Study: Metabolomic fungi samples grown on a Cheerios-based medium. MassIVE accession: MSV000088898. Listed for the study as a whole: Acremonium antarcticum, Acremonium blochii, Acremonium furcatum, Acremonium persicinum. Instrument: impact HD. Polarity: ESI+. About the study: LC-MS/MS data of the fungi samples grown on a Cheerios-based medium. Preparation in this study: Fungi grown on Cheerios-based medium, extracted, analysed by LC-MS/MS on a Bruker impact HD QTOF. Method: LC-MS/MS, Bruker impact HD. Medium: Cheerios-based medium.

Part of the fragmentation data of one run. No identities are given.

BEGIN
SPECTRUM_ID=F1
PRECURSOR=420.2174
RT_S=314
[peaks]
123.082  8
129.071  9
148.038  23
167.086  8
174.059  8
230.157  13
234.089  7
246.148  8
258.093  7
259.101  11
260.108  18
268.133  17
272.104  14
276.102  8
282.146  8
324.234  21
325.241  10
352.227  41
353.232  20
370.238  55
371.240  14
384.199  26
385.198  10
388.247  37
389.250  7
402.208  57
403.211  13
420.218  100
END

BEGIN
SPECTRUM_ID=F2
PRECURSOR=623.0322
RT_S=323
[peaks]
269.934  4
279.161  4
290.932  4
291.937  4
295.156  4
329.958  4
331.956  8
351.959  8
373.964  4
393.970  13
413.976  8
415.975  10
455.986  12
475.994  17
477.988  31
478.986  4
540.005  79
541.009  10
558.015  26
559.020  5
623.032  100
END

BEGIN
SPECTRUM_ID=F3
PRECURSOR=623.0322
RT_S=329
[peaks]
123.042  4
235.132  4
289.945  5
291.941  4
323.147  4
331.958  8
333.948  4
351.962  5
353.953  5
393.970  13
413.975  8
415.976  11
455.988  16
475.996  17
477.989  25
540.006  73
541.010  11
558.019  31
559.023  5
623.034  100
END

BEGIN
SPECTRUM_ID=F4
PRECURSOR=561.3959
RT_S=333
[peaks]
83.089  7
120.049  6
123.042  7
123.082  16
125.057  6
137.055  7
158.090  6
165.131  6
169.087  9
179.104  6
181.082  15
197.079  16
197.113  7
221.117  6
237.116  7
254.119  7
255.118  7
283.116  6
291.160  6
297.174  6
305.139  6
329.162  8
381.319  7
544.310  6
558.345  7
559.349  12
559.391  8
561.399  100
END

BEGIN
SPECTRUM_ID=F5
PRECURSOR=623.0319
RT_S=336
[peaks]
123.041  6
137.058  4
287.947  5
289.944  4
331.955  9
333.948  4
351.963  8
353.958  5
373.970  4
393.975  14
395.969  5
413.975  7
415.975  9
455.987  12
457.984  5
475.993  14
477.003  4
477.990  26
478.981  6
540.008  80
541.008  8
558.015  27
623.031  100
END

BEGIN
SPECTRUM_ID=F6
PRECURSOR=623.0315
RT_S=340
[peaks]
123.041  4
197.079  4
237.111  3
289.947  4
295.152  4
331.953  10
333.948  5
351.961  5
393.970  15
413.978  10
415.972  11
455.987  14
457.982  6
475.995  14
477.991  33
494.005  3
540.006  77
541.006  10
558.016  21
620.438  4
623.032  100
END

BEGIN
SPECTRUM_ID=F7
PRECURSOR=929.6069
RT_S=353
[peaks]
97.066  4
101.060  5
123.042  15
137.057  8
195.102  5
197.079  10
223.095  5
237.115  11
239.094  6
251.126  8
253.138  6
265.115  7
271.115  5
281.136  5
336.195  5
369.196  5
393.314  6
425.215  6
445.211  5
473.236  7
474.281  48
475.287  14
476.299  100
477.232  7
477.302  29
543.341  10
555.278  5
573.285  5
END

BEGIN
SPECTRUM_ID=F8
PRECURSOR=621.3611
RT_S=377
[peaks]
122.098  1
123.042  3
137.057  1
179.067  1
209.077  2
289.944  2
331.955  2
341.160  1
351.958  2
393.970  4
413.977  2
415.973  4
455.987  5
457.982  1
475.990  5
477.991  8
519.294  3
521.310  6
522.307  2
540.006  20
541.006  3
558.019  7
559.018  2
565.299  2
618.358  1
619.363  1
619.443  2
621.362  100
END

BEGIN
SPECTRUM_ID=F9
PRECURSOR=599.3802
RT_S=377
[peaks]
169.049  24
202.123  11
203.109  9
204.138  15
229.087  10
230.118  45
232.134  89
233.138  13
247.097  20
248.128  17
257.082  23
258.111  13
260.128  16
275.093  22
276.123  76
277.127  12
278.137  16
294.134  33
303.159  16
304.118  39
322.129  100
323.130  25
331.155  82
332.158  20
349.167  15
359.148  10
378.192  29
548.317  19
END

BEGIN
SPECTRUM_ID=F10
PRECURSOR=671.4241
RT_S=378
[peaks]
123.042  11
123.080  6
137.056  6
151.074  5
179.069  5
181.083  8
197.079  5
209.077  5
221.115  6
223.097  6
237.108  5
251.124  5
255.120  5
279.155  5
329.156  7
341.158  6
360.216  81
361.217  16
375.193  9
376.197  8
385.183  5
407.241  74
408.244  19
443.205  5
449.268  9
450.267  14
451.273  6
671.425  100
END

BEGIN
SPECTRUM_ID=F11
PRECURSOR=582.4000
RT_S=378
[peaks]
136.076  7
169.050  21
190.122  4
202.124  15
203.108  7
204.139  27
220.134  8
230.118  74
231.121  12
232.134  100
233.138  16
248.128  21
249.130  4
258.112  17
260.129  12
266.141  5
276.124  78
277.126  12
278.140  11
294.134  31
295.139  5
302.103  6
304.118  34
305.122  7
322.129  59
323.133  10
350.197  4
378.192  9
END

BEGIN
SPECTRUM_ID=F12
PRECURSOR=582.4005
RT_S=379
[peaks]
136.075  8
169.050  16
179.034  26
202.122  20
203.107  7
204.139  23
220.134  8
230.118  100
231.122  17
232.134  81
233.137  11
248.128  22
258.114  16
260.094  9
260.130  9
274.107  8
276.124  76
277.126  12
278.138  7
294.135  29
302.103  40
303.106  8
304.118  30
305.123  6
322.129  43
323.133  9
376.177  6
378.192  7
END

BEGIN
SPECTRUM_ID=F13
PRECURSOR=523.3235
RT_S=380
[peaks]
95.086  2
121.100  2
123.043  3
123.081  2
193.083  2
209.079  2
235.131  2
237.111  3
302.213  4
409.185  2
465.246  17
466.251  4
521.308  100
523.317  10
END

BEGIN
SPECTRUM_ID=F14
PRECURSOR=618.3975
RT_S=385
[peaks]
105.034  2
123.042  4
123.083  2
137.057  2
181.085  3
195.101  2
197.079  3
209.078  3
251.108  2
283.113  2
295.103  2
295.152  3
313.163  2
329.157  4
369.170  3
393.973  3
413.979  2
415.972  2
455.991  3
475.994  3
477.991  6
540.006  20
558.015  8
560.320  4
562.333  10
563.338  3
616.383  26
618.398  100
END

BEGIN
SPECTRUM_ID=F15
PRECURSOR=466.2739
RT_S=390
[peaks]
91.055  45
123.041  13
123.080  15
132.043  10
137.058  10
148.037  9
163.072  8
167.085  9
184.074  11
217.100  12
223.095  12
231.115  24
232.117  8
234.092  10
246.091  15
272.104  8
276.103  28
277.107  10
322.123  22
323.127  8
335.133  16
336.139  68
337.143  10
352.135  28
353.141  23
448.266  50
449.266  22
466.275  100
END

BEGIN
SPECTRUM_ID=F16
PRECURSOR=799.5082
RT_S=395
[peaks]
123.041  3
123.080  2
137.059  3
151.073  4
179.070  1
179.105  2
184.074  12
195.100  4
197.079  2
219.126  2
237.111  2
251.126  2
255.121  2
266.149  3
279.158  11
280.159  2
360.218  3
407.241  32
408.246  7
409.248  2
488.299  27
489.301  8
490.307  2
663.408  17
664.410  5
665.410  2
780.556  2
799.508  100
END

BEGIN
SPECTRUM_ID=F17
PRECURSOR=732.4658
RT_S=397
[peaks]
602.329  1
620.341  1
676.404  5
677.406  2
730.450  7
732.466  100
END

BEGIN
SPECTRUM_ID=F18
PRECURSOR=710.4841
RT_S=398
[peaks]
256.134  15
260.130  12
276.160  11
284.129  78
285.131  13
286.144  41
302.139  74
303.141  13
304.155  24
312.124  26
314.139  25
330.134  98
331.138  21
332.148  21
348.145  67
349.148  17
358.128  28
358.202  19
366.157  10
374.125  10
376.140  100
377.143  23
386.197  43
387.200  14
394.150  30
404.208  31
450.213  23
506.275  12
END

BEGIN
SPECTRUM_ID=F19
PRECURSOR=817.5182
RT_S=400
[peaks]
123.041  3
123.079  2
137.057  3
151.076  1
181.083  3
193.083  2
195.097  2
197.078  3
209.078  4
223.096  2
237.109  2
251.127  2
253.103  1
253.133  1
255.120  3
269.140  2
309.173  1
325.159  1
351.180  2
387.200  3
397.185  1
425.215  2
443.223  2
459.221  3
761.456  3
762.459  2
814.520  3
817.519  100
END

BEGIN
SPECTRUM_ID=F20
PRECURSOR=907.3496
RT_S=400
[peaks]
123.041  16
137.058  8
153.058  9
181.082  7
195.102  12
197.078  8
209.080  12
211.096  8
237.111  16
251.128  7
253.106  10
255.123  14
357.147  8
385.184  9
387.199  7
401.214  11
407.239  27
441.237  7
443.232  7
455.228  7
471.224  7
477.231  8
488.300  13
649.394  8
651.407  95
652.411  26
653.406  8
907.346  100
END

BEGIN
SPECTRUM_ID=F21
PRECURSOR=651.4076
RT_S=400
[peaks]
123.042  1
137.058  1
181.082  1
193.085  1
223.096  1
255.122  1
279.157  2
295.152  1
329.159  1
521.272  1
593.328  3
594.339  1
595.346  5
596.348  2
649.392  36
651.408  100
END

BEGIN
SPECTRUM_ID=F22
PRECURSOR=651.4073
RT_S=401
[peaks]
122.098  2
123.042  9
123.079  3
137.058  3
177.090  3
179.066  3
181.083  4
209.079  4
237.111  3
251.124  3
255.123  3
279.157  2
291.156  2
295.154  3
306.115  3
309.170  2
323.144  2
329.160  3
341.162  2
349.200  2
351.177  2
353.160  2
521.272  3
593.329  7
595.344  9
596.352  2
649.391  58
651.408  100
END

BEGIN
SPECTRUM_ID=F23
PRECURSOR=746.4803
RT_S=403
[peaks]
123.042  2
453.192  2
688.404  4
689.407  2
690.417  4
744.466  80
746.480  100
END

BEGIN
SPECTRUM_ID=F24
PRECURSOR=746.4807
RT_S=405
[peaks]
123.040  3
137.058  3
193.083  1
197.078  2
207.101  1
209.081  2
211.079  2
237.109  2
253.105  1
255.119  2
267.120  2
353.159  3
353.189  2
354.167  1
355.138  2
355.172  2
357.153  4
413.271  2
453.190  2
614.324  1
688.403  3
689.402  2
690.420  5
691.417  3
744.467  61
746.482  100
END

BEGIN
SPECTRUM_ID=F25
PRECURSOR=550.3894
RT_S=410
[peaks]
95.086  70
97.065  41
122.097  42
123.040  100
123.080  65
133.102  39
163.075  53
189.127  55
193.082  45
195.097  68
202.124  47
207.100  42
220.132  47
237.112  51
248.130  64
249.114  48
251.089  50
251.129  40
255.122  45
271.205  64
279.123  51
293.137  41
293.165  53
295.155  40
307.154  79
335.185  59
547.396  52
548.393  45
END

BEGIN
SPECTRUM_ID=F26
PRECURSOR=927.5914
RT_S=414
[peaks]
123.041  3
137.058  1
138.067  1
151.072  3
179.069  1
181.084  1
195.100  2
197.077  2
209.079  1
211.094  1
219.123  4
237.109  1
255.120  1
266.149  4
267.154  1
279.159  3
311.146  1
347.210  3
360.218  2
407.240  16
408.244  2
457.206  1
616.380  16
617.385  7
618.386  1
663.407  3
925.615  3
927.592  100
END

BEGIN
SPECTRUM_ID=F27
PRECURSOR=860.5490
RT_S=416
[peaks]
804.485  3
805.491  1
858.533  7
860.549  100
END

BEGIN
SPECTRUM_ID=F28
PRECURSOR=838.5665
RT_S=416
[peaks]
328.156  9
338.139  20
340.154  7
356.150  35
358.161  10
374.161  24
384.145  56
385.150  12
402.155  100
403.159  25
412.210  11
420.165  37
421.169  7
430.149  18
440.207  18
448.161  47
449.167  13
458.217  40
459.222  13
476.229  17
504.223  26
505.228  7
514.280  32
515.285  11
532.289  14
578.296  8
588.353  8
634.360  10
END

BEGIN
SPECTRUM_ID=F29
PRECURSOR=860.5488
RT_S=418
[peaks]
802.472  1
804.487  3
805.490  1
858.534  22
860.548  100
END

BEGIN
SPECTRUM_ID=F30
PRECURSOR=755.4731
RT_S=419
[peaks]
123.041  8
137.057  7
181.084  9
184.073  16
197.078  8
209.078  6
237.112  9
257.081  10
275.091  8
303.089  13
311.146  6
319.081  8
321.098  23
339.106  11
347.077  7
349.093  7
359.148  13
365.086  8
367.104  16
369.190  7
377.160  20
395.172  7
399.198  7
423.170  10
431.210  6
433.222  19
753.455  10
755.470  100
END

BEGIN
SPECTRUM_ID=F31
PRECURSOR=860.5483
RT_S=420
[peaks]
123.042  3
163.112  1
181.082  1
195.099  2
197.080  2
211.094  1
237.110  1
255.121  1
267.122  1
341.158  1
415.176  9
416.179  2
455.224  1
471.239  8
472.245  2
527.301  8
528.306  4
563.225  2
581.240  2
619.285  1
637.302  1
675.350  1
731.423  1
802.479  1
804.486  3
805.492  1
858.536  33
860.549  100
END

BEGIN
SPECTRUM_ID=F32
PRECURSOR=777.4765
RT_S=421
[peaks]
123.042  2
123.080  1
137.057  1
181.084  1
193.087  1
195.101  1
197.078  1
209.079  1
211.094  1
253.102  1
255.120  1
257.080  2
279.157  2
331.154  1
405.228  1
407.240  1
433.223  1
459.227  1
507.290  1
647.340  1
649.356  1
721.415  6
722.412  2
723.426  4
724.430  1
774.511  2
775.521  1
777.476  100
END

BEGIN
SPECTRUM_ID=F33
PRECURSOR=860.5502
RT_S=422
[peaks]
123.041  11
137.057  5
181.083  7
191.068  3
193.084  4
195.099  7
197.079  4
209.078  5
221.115  5
237.110  6
251.131  3
253.106  4
255.124  6
267.123  3
279.158  3
325.163  5
369.192  4
385.188  4
399.202  3
425.212  3
427.227  3
441.214  4
459.219  3
471.219  4
483.260  4
499.248  3
858.539  12
860.548  100
END

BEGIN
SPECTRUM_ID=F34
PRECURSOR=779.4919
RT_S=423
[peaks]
123.041  2
137.059  1
153.093  1
181.084  1
184.073  1
193.089  1
195.099  1
197.078  2
207.100  1
209.076  1
237.109  1
253.103  1
255.119  1
283.117  1
322.164  1
323.151  1
329.161  1
357.150  1
385.181  1
387.197  1
407.239  1
443.235  1
649.355  1
721.410  1
723.428  4
724.431  2
777.476  11
779.491  100
END

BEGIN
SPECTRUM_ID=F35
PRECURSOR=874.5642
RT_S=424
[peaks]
123.042  2
816.478  2
817.501  1
818.499  2
819.503  2
872.549  69
874.563  100
END

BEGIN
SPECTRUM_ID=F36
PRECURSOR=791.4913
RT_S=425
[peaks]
661.353  1
735.428  4
736.431  2
791.491  100
END

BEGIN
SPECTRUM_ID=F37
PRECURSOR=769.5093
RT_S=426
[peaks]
181.050  11
261.113  9
269.081  19
287.091  26
289.107  15
305.103  22
315.086  58
316.090  13
317.103  14
333.097  100
334.102  17
343.154  21
351.108  55
352.110  14
361.092  19
361.165  13
371.150  32
379.103  59
380.107  14
389.159  68
390.163  18
407.170  19
435.166  24
445.225  59
446.226  14
463.234  20
519.294  15
767.470  11
END

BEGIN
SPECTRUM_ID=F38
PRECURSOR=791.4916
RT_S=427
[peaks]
661.357  1
735.429  5
736.434  2
791.492  100
END

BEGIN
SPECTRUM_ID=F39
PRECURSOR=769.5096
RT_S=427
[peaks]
123.042  14
269.082  32
287.093  26
289.109  18
305.102  19
315.086  73
316.092  14
317.100  14
333.097  100
334.102  21
335.109  14
343.155  34
351.108  60
361.092  26
361.166  15
371.149  43
379.104  69
380.107  18
389.160  80
390.162  16
407.169  17
417.228  18
435.165  21
445.224  66
446.225  23
463.234  19
519.297  17
767.469  15
END

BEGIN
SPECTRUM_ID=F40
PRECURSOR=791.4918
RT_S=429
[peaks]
661.354  1
735.428  4
736.435  2
791.492  100
END

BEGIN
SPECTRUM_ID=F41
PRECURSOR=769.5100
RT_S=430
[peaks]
123.040  6
227.071  8
241.086  26
269.081  100
270.084  18
271.093  6
287.092  20
287.164  6
315.089  14
315.160  26
333.097  10
343.154  48
344.158  13
361.164  16
371.149  26
372.153  7
389.160  12
389.233  13
399.213  6
417.228  66
418.231  15
445.223  34
446.225  7
491.299  24
492.307  9
519.295  26
520.301  10
767.468  11
END

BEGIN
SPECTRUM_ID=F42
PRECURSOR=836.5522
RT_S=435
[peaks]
123.042  13
137.060  7
179.071  4
181.083  4
195.064  4
195.100  6
209.081  5
237.113  4
253.103  4
255.121  8
325.164  4
329.160  4
381.190  4
415.195  4
443.224  5
484.271  6
512.264  5
586.338  7
632.346  5
632.419  6
660.415  4
688.407  42
689.409  19
690.402  5
734.482  12
735.493  4
762.475  6
836.552  100
END

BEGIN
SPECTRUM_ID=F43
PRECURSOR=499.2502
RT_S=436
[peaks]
121.062  31
122.096  74
123.041  100
137.059  58
177.087  26
179.105  40
181.084  96
183.066  30
193.082  28
195.100  43
197.079  51
209.079  30
211.096  31
221.116  30
223.096  62
235.132  28
237.111  62
239.089  24
251.126  42
253.104  30
255.121  84
267.120  33
293.136  32
309.171  41
311.146  27
325.160  29
369.188  29
499.252  44
END

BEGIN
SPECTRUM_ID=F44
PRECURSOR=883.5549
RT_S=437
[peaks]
123.042  2
137.057  3
179.106  1
181.083  2
193.083  2
195.101  1
209.079  2
211.094  1
221.113  1
237.109  2
253.102  2
255.122  2
267.120  2
295.151  1
369.183  2
407.240  1
409.216  1
417.208  1
439.196  1
443.220  1
445.242  1
469.206  1
477.240  1
541.281  1
827.501  2
881.538  9
881.628  4
883.552  100
END

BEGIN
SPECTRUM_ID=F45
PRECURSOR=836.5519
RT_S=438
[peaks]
195.100  3
197.079  2
237.113  2
238.107  3
255.120  3
394.200  4
410.194  3
438.190  3
456.275  3
459.220  3
484.271  7
486.281  3
512.265  7
530.275  3
558.341  5
560.353  3
586.337  10
587.342  4
614.335  3
632.340  3
660.412  6
688.405  21
689.412  11
690.422  3
734.483  13
735.491  6
762.477  3
836.552  100
END

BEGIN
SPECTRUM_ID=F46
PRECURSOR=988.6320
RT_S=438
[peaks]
123.041  2
137.058  1
197.082  1
269.136  1
573.288  1
932.567  1
986.618  46
988.631  100
END

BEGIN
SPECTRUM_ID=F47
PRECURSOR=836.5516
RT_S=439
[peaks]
123.042  19
137.058  10
181.083  15
195.098  8
197.078  17
209.081  12
211.095  8
223.095  8
235.126  9
237.109  8
255.119  11
265.105  9
329.161  8
367.180  10
385.183  9
425.215  8
443.223  11
455.230  8
459.221  8
473.241  8
515.253  7
586.341  9
632.337  7
688.405  21
689.409  11
734.483  10
762.486  7
836.552  100
END

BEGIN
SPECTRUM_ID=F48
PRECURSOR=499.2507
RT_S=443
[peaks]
121.063  27
122.095  52
123.041  100
123.081  22
137.057  36
139.074  24
163.074  28
177.088  20
179.069  36
179.104  34
181.084  65
193.084  27
195.100  44
197.079  36
209.078  34
223.096  32
237.109  32
251.126  22
253.108  21
253.145  21
255.121  49
267.120  21
293.137  26
295.153  34
297.130  20
309.171  27
369.189  33
497.275  23
END

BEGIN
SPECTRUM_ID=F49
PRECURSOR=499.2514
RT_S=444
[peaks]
121.061  27
122.098  31
123.041  100
137.057  32
165.053  24
179.067  28
179.105  27
181.084  60
183.062  28
193.084  24
195.099  52
197.077  36
209.077  43
223.094  20
235.132  32
237.111  60
237.146  24
239.126  20
251.122  27
253.104  33
255.120  57
295.151  47
309.168  28
311.148  20
369.188  25
497.235  20
497.274  26
499.248  20
END

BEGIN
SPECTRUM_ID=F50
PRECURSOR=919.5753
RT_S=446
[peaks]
123.040  1
223.098  1
863.515  2
864.518  1
919.576  100
END

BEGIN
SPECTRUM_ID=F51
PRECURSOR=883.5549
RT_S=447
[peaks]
123.042  2
137.060  1
165.090  1
193.085  1
195.099  1
197.081  1
221.116  1
223.096  1
237.109  2
253.104  1
253.143  1
255.123  2
293.136  1
295.154  1
323.154  1
341.154  1
367.179  1
409.210  1
415.188  1
441.214  1
457.239  1
459.241  1
477.234  1
481.251  1
827.497  3
828.495  2
881.551  2
883.554  100
END
